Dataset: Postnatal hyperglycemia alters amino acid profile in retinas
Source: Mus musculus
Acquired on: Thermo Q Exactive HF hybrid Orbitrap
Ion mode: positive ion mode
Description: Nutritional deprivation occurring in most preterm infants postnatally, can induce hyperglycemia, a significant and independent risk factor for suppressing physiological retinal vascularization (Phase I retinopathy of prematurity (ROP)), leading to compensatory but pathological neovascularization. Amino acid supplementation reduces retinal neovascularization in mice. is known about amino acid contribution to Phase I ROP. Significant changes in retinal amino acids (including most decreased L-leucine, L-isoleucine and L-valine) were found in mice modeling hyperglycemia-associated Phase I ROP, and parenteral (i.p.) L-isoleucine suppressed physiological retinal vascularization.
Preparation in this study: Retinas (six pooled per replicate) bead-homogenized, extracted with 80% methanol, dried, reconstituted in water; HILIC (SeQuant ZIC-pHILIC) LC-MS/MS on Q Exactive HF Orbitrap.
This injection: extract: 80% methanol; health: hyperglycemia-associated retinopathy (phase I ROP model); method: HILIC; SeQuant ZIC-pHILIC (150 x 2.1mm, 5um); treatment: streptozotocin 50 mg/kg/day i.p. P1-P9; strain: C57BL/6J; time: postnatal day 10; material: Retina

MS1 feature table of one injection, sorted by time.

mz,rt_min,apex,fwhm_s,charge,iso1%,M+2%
364.2692,2.75,8.8e4,182,-,-,-
490.2439,2.75,8.7e4,16,-,-,-
335.2213,2.75,8.2e4,22,-,-,-
820.5150,2.75,8.0e4,20,-,-,-
302.2324,2.75,7.7e4,6,-,-,-
456.3170,2.75,7.6e4,10,-,-,-
445.2331,2.75,7.6e4,16,-,-,-
213.1484,2.75,6.6e4,8,-,-,-
199.1692,2.75,6.0e4,34,-,-,-
315.1954,2.75,5.8e4,6,-,-,-
269.1745,2.75,5.6e4,12,-,-,-
249.1485,2.75,5.2e4,14,-,-,-
253.1433,2.75,4.9e4,28,-,-,-
116.0532,2.78,3.9e5,14,-,-,-
194.1400,2.78,3.4e5,10,-,-,-
267.1854,2.78,3.0e5,17,1,19,-
526.2931,2.78,2.1e5,19,1,33,-
369.3514,2.78,1.6e5,19,1,37,-
177.1135,2.78,1.6e5,12,-,-,-
241.0858,2.78,1.2e5,11,-,-,-
249.1120,2.78,1.2e5,18,-,-,-
710.4497,2.78,1.1e5,20,-,-,-
285.1331,2.78,9.6e4,14,-,-,-
482.3242,2.78,9.5e4,24,-,-,-
282.6691,2.78,8.4e4,14,-,-,-
328.1542,2.78,7.8e4,13,-,-,-
420.2013,2.78,7.7e4,13,-,-,-
256.1694,2.78,7.4e4,10,-,-,-
265.1433,2.78,6.6e4,13,-,-,-
209.1536,2.78,6.3e4,24,-,-,-
163.0752,2.78,5.9e4,13,-,-,-
213.0913,2.78,5.8e4,14,-,-,-
344.2067,2.78,5.3e4,10,-,-,-
228.1957,2.81,3.7e5,24,-,-,-
158.1539,2.81,2.4e5,14,-,-,-
191.1641,2.81,2.4e5,12,-,-,-
295.1804,2.81,2.3e5,19,1,21,-
218.0667,2.81,1.7e5,11,-,-,-
522.3555,2.81,1.2e5,22,-,-,-
254.1208,2.81,1.1e5,10,-,-,-
181.1223,2.81,9.7e4,23,-,-,-
217.1222,2.81,9.6e4,14,-,-,-
502.2925,2.81,9.5e4,21,-,-,-
298.1470,2.81,9.3e4,17,-,-,-
269.2109,2.81,9.2e4,15,-,-,-
239.1640,2.81,8.0e4,21,-,-,-
260.0771,2.81,7.4e4,10,-,-,-
253.1796,2.81,7.1e4,19,-,-,-
172.1694,2.81,7.1e4,14,-,-,-
244.1542,2.81,6.3e4,37,-,-,-
193.1586,2.81,5.8e4,12,-,-,-
223.1691,2.81,5.5e4,19,-,-,-
193.1222,2.81,5.3e4,26,-,-,-
272.2218,2.81,4.6e4,8,-,-,-
229.1992,2.84,2.4e5,15,-,-,-
237.1483,2.84,2.2e5,13,-,-,-
370.2588,2.84,1.1e5,14,-,-,-
192.1381,2.84,1.1e5,16,-,-,-
400.3422,2.84,7.9e4,18,-,-,-
211.1692,2.84,7.7e4,17,-,-,-
200.1644,2.84,7.4e4,14,-,-,-
309.0758,2.84,7.1e4,8,-,-,-
207.1015,2.84,6.6e4,11,-,-,-
611.3696,2.84,6.0e4,11,-,-,-
324.1264,2.84,5.9e4,14,-,-,-
202.1436,2.84,5.3e4,34,-,-,-
525.3746,2.84,5.1e4,17,-,-,-
223.1329,2.84,5.0e4,22,-,-,-
179.1065,2.84,4.3e4,20,-,-,-
243.1272,2.86,2.6e5,13,-,-,-
255.1588,2.86,2.3e5,14,-,-,-
224.1855,2.86,1.7e5,12,-,-,-
335.2118,2.86,1.6e5,16,-,-,-
187.1721,2.86,1.1e5,13,-,-,-
226.1931,2.86,1.0e5,13,-,-,-
214.1799,2.86,1.0e5,14,-,-,-
246.1698,2.86,9.8e4,20,-,-,-
304.1806,2.86,9.2e4,17,-,-,-
197.1535,2.86,7.3e4,19,-,-,-
165.0910,2.86,7.2e4,20,-,-,-
163.1117,2.86,6.7e4,13,-,-,-
267.1587,2.86,6.0e4,13,-,-,-
274.0836,2.86,5.9e4,9,-,-,-
544.3397,2.86,5.9e4,15,-,-,-
183.1378,2.86,5.9e4,15,-,-,-
233.1168,2.86,5.5e4,9,-,-,-
344.0656,2.86,5.4e4,8,-,-,-
251.1639,2.86,5.2e4,27,-,-,-
255.1701,2.86,5.0e4,13,-,-,-
212.1644,2.86,4.2e4,8,-,-,-
251.9808,2.89,4.7e5,37,-,-,-
207.1590,2.89,2.7e5,11,-,-,-
202.1225,2.89,2.1e5,14,-,-,-
251.1275,2.89,1.4e5,11,-,-,-
334.0831,2.89,1.2e5,18,-,-,-
260.1312,2.89,1.0e5,13,-,-,-
236.1279,2.89,1.0e5,12,-,-,-
230.1336,2.89,9.8e4,14,-,-,-
222.1487,2.89,9.8e4,15,-,-,-
276.1384,2.89,9.4e4,11,-,-,-
